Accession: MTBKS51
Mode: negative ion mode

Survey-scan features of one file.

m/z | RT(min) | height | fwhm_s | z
432.000 | 2.54 | 5.0e1 | 2 | -
343.103 | 2.54 | 4.4e1 | 2 | -
374.059 | 2.55 | 1.7e2 | 4 | -
164.071 | 2.56 | 1.3e2 | 3 | -
624.019 | 2.57 | 1.3e2 | 3 | -
338.087 | 2.57 | 6.6e1 | 4 | -
407.032 | 2.58 | 1.2e3 | 3 | -
865.976 | 2.58 | 1.2e2 | 3 | -
479.042 | 2.58 | 1.1e2 | 4 | 1
410.028 | 2.58 | 9.7e1 | 3 | -
837.040 | 2.58 | 4.7e1 | 3 | -
408.024 | 2.59 | 1.2e3 | 3 | -
409.036 | 2.59 | 1.8e2 | 3 | -
504.946 | 2.59 | 1.6e2 | 3 | -
458.943 | 2.59 | 4.2e1 | 3 | -
422.024 | 2.60 | 4.7e2 | 4 | 1
477.025 | 2.60 | 5.0e1 | 4 | -
316.076 | 2.66 | 4.3e2 | 2 | 1
414.997 | 2.66 | 1.2e2 | 3 | -
413.990 | 2.66 | 1.2e2 | 4 | -
152.010 | 2.66 | 6.5e1 | 2 | -
631.144 | 2.66 | 5.7e1 | 3 | -
459.994 | 2.67 | 7.1e1 | 3 | -
153.018 | 2.67 | 5.9e1 | 3 | -
589.052 | 2.67 | 4.8e1 | 2 | -
374.057 | 2.68 | 4.2e2 | 3 | -
322.095 | 2.69 | 4.8e1 | 3 | -
138.055 | 2.77 | 1.1e2 | 4 | -
404.001 | 2.83 | 1.2e2 | 3 | -
572.088 | 2.84 | 6.8e1 | 3 | -
478.081 | 2.87 | 1.7e3 | 2 | 1
577.003 | 2.87 | 6.0e1 | 3 | -
359.096 | 2.87 | 4.9e1 | 3 | -
315.073 | 2.88 | 1.8e2 | 5 | -
446.077 | 2.88 | 4.9e1 | 2 | -
137.009 | 2.93 | 5.0e1 | 24 | -
727.194 | 2.97 | 3.2e2 | 3 | 1
386.058 | 2.98 | 2.9e2 | 3 | -
388.055 | 2.98 | 4.2e1 | 3 | -
429.140 | 3.03 | 4.7e1 | 3 | -
408.046 | 3.09 | 6.2e1 | 3 | -
137.009 | 3.10 | 5.4e1 | 12 | -
436.044 | 3.14 | 8.3e1 | 3 | -
508.098 | 3.15 | 6.5e2 | 3 | -
510.096 | 3.15 | 1.1e2 | 3 | -
420.044 | 3.15 | 7.2e1 | 4 | -
323.134 | 3.15 | 5.1e2 | 4 | -
508.094 | 3.15 | 4.2e2 | 5 | -
422.050 | 3.15 | 5.3e1 | 3 | -
377.055 | 3.16 | 4.3e1 | 2 | -
285.064 | 3.21 | 1.5e2 | 2 | -
161.081 | 3.22 | 1.4e2 | 3 | -
203.083 | 3.23 | 1.2e2 | 3 | -
267.088 | 3.27 | 1.0e2 | 2 | -
388.077 | 3.29 | 9.7e1 | 3 | -
551.180 | 3.31 | 2.2e2 | 3 | 1
343.068 | 3.31 | 1.1e2 | 4 | -
591.024 | 3.37 | 2.9e2 | 2 | -
985.219 | 3.38 | 3.3e2 | 3 | -
496.108 | 3.38 | 2.0e2 | 2 | -
986.210 | 3.38 | 1.3e2 | 2 | -
1039.138 | 3.38 | 7.1e1 | 2 | -
493.090 | 3.39 | 3.3e3 | 2 | -
494.098 | 3.39 | 3.0e3 | 3 | -
940.162 | 3.39 | 9.1e2 | 3 | 1
428.105 | 3.39 | 4.1e2 | 3 | 1
572.065 | 3.39 | 3.4e2 | 4 | 1
993.077 | 3.39 | 2.9e2 | 3 | 1
860.205 | 3.39 | 1.6e2 | 3 | -
996.088 | 3.39 | 5.5e1 | 3 | -
978.118 | 3.39 | 5.2e1 | 3 | -
527.012 | 3.40 | 2.8e2 | 3 | -
1441.145 | 3.40 | 1.3e2 | 2 | 1
259.012 | 3.40 | 9.7e1 | 4 | -
927.111 | 3.40 | 9.6e1 | 3 | -
248.849 | 3.40 | 7.1e1 | 3 | -
545.028 | 3.40 | 6.5e1 | 3 | -
862.208 | 3.40 | 6.0e1 | 2 | -
1026.157 | 3.40 | 5.1e1 | 3 | -
448.044 | 3.41 | 3.2e3 | 2 | -
449.033 | 3.41 | 2.1e3 | 2 | -
447.687 | 3.41 | 9.2e2 | 2 | -
815.155 | 3.41 | 7.0e2 | 3 | -
895.114 | 3.41 | 5.5e2 | 3 | 1
447.551 | 3.41 | 3.9e2 | 2 | -
948.031 | 3.41 | 3.4e2 | 3 | -
479.043 | 3.41 | 3.1e2 | 4 | -
388.075 | 3.41 | 2.7e2 | 2 | -
917.099 | 3.41 | 1.8e2 | 3 | -
919.085 | 3.41 | 1.6e2 | 4 | 1
950.020 | 3.41 | 1.1e2 | 4 | -
1397.106 | 3.41 | 1.1e2 | 2 | -
951.036 | 3.41 | 6.7e1 | 3 | -
918.091 | 3.41 | 6.5e1 | 4 | -
1046.994 | 3.41 | 5.6e1 | 2 | -
481.053 | 3.41 | 5.4e1 | 4 | -
597.939 | 3.41 | 4.7e1 | 4 | -
477.026 | 3.41 | 4.6e1 | 4 | -
929.114 | 3.41 | 4.3e1 | 3 | -
463.051 | 3.42 | 1.5e2 | 5 | -
445.043 | 3.42 | 6.6e1 | 5 | -
480.057 | 3.42 | 6.5e1 | 2 | -
545.973 | 3.42 | 1.9e2 | 4 | 1
451.052 | 3.43 | 2.1e2 | 6 | 1
223.060 | 3.44 | 3.2e2 | 3 | -
385.118 | 3.44 | 1.1e2 | 3 | -
537.198 | 3.44 | 6.4e1 | 3 | -
551.178 | 3.48 | 4.7e1 | 3 | -
267.088 | 3.50 | 1.2e2 | 3 | -
388.076 | 3.52 | 3.5e2 | 3 | 1
446.114 | 3.54 | 2.0e2 | 4 | -
446.120 | 3.55 | 1.5e2 | 4 | -
187.072 | 3.55 | 4.4e1 | 3 | -
755.205 | 3.56 | 1.8e2 | 3 | 1
273.147 | 3.56 | 1.3e2 | 3 | -
135.047 | 3.58 | 4.3e1 | 8 | -
581.181 | 3.69 | 5.4e1 | 3 | -
508.097 | 3.70 | 2.5e2 | 3 | -
455.105 | 3.70 | 4.6e1 | 6 | -
739.204 | 3.75 | 4.7e3 | 3 | 1
838.131 | 3.75 | 2.0e2 | 4 | 1
1133.306 | 3.75 | 1.1e2 | 4 | -
837.168 | 3.75 | 9.4e1 | 3 | -
793.118 | 3.75 | 5.0e1 | 4 | -
775.197 | 3.75 | 4.3e1 | 3 | -
1085.306 | 3.75 | 1.9e2 | 2 | -
444.002 | 3.76 | 8.6e1 | 3 | -
594.148 | 3.76 | 4.2e1 | 3 | -
450.056 | 3.80 | 7.6e1 | 2 | -
434.059 | 3.81 | 4.5e1 | 3 | -
811.303 | 3.82 | 5.6e1 | 4 | 1
501.084 | 3.83 | 8.8e1 | 4 | -
532.038 | 3.83 | 6.9e1 | 5 | -
860.128 | 3.83 | 5.6e1 | 4 | 1
385.089 | 3.84 | 4.2e3 | 2 | -
386.110 | 3.84 | 1.8e3 | 3 | -
223.056 | 3.84 | 1.2e3 | 2 | -
824.146 | 3.84 | 7.3e2 | 4 | 1
771.230 | 3.84 | 5.5e2 | 2 | -
1210.272 | 3.84 | 5.2e2 | 3 | 1
387.122 | 3.84 | 3.8e2 | 4 | 1
871.158 | 3.84 | 3.8e2 | 3 | 1
190.024 | 3.84 | 3.4e2 | 4 | -
206.056 | 3.84 | 2.9e2 | 4 | 1
265.072 | 3.84 | 2.3e2 | 5 | -
325.093 | 3.84 | 2.2e2 | 3 | -
224.067 | 3.84 | 2.1e2 | 4 | -
1157.360 | 3.84 | 1.4e2 | 2 | -
870.157 | 3.84 | 8.1e1 | 3 | -
179.068 | 3.84 | 6.8e1 | 5 | -
367.104 | 3.84 | 6.0e1 | 4 | -
526.044 | 3.84 | 6.0e1 | 4 | -
116.928 | 3.84 | 5.0e1 | 5 | -
400.106 | 3.84 | 4.7e1 | 3 | -
796.190 | 3.84 | 4.5e1 | 2 | -
191.032 | 3.84 | 4.5e1 | 3 | -
205.044 | 3.85 | 1.4e3 | 3 | -
247.060 | 3.85 | 6.4e2 | 3 | 1
551.179 | 3.85 | 2.6e2 | 5 | 1
531.041 | 3.85 | 2.4e2 | 4 | -
164.047 | 3.85 | 2.1e2 | 4 | -
769.216 | 3.85 | 1.9e2 | 4 | 1
795.200 | 3.85 | 1.1e2 | 3 | -
607.163 | 3.85 | 9.3e1 | 3 | -
473.088 | 3.85 | 8.5e1 | 3 | -
221.082 | 3.85 | 7.4e1 | 4 | -
822.149 | 3.85 | 6.7e1 | 3 | -
530.036 | 3.86 | 4.0e2 | 5 | -
769.223 | 3.86 | 1.6e2 | 5 | 1
533.044 | 3.86 | 5.7e1 | 3 | -
431.194 | 3.87 | 1.5e2 | 2 | -
581.186 | 3.87 | 4.9e1 | 4 | -
468.152 | 3.88 | 1.2e2 | 3 | -
233.071 | 3.88 | 8.4e1 | 4 | -
232.072 | 3.90 | 2.0e2 | 3 | -
755.208 | 3.90 | 4.8e1 | 4 | -
447.053 | 3.91 | 4.9e1 | 3 | -
955.129 | 3.92 | 8.6e1 | 3 | -
483.066 | 3.92 | 4.8e1 | 4 | -
479.061 | 3.93 | 9.4e2 | 3 | 1
493.061 | 3.93 | 1.8e2 | 3 | -
575.986 | 3.93 | 1.7e2 | 4 | -
873.160 | 3.93 | 1.4e2 | 3 | -
861.171 | 3.93 | 8.6e1 | 4 | 1
483.057 | 3.93 | 5.4e1 | 5 | -
399.172 | 3.93 | 4.8e1 | 4 | -
547.989 | 3.93 | 4.3e1 | 4 | -
977.112 | 3.93 | 4.2e1 | 3 | -
478.061 | 3.94 | 1.1e3 | 3 | -
509.055 | 3.94 | 2.6e2 | 3 | 1
506.116 | 3.95 | 5.9e2 | 3 | 1
389.123 | 3.96 | 1.6e2 | 2 | 1
341.107 | 3.96 | 4.7e1 | 3 | -
193.051 | 3.96 | 4.2e1 | 3 | -
577.154 | 3.97 | 1.5e2 | 4 | -
785.202 | 3.97 | 6.0e1 | 4 | -
549.084 | 3.97 | 5.5e1 | 7 | -
530.040 | 3.97 | 5.5e1 | 4 | -
386.116 | 3.98 | 6.9e2 | 3 | 1
205.047 | 3.98 | 6.9e2 | 3 | -
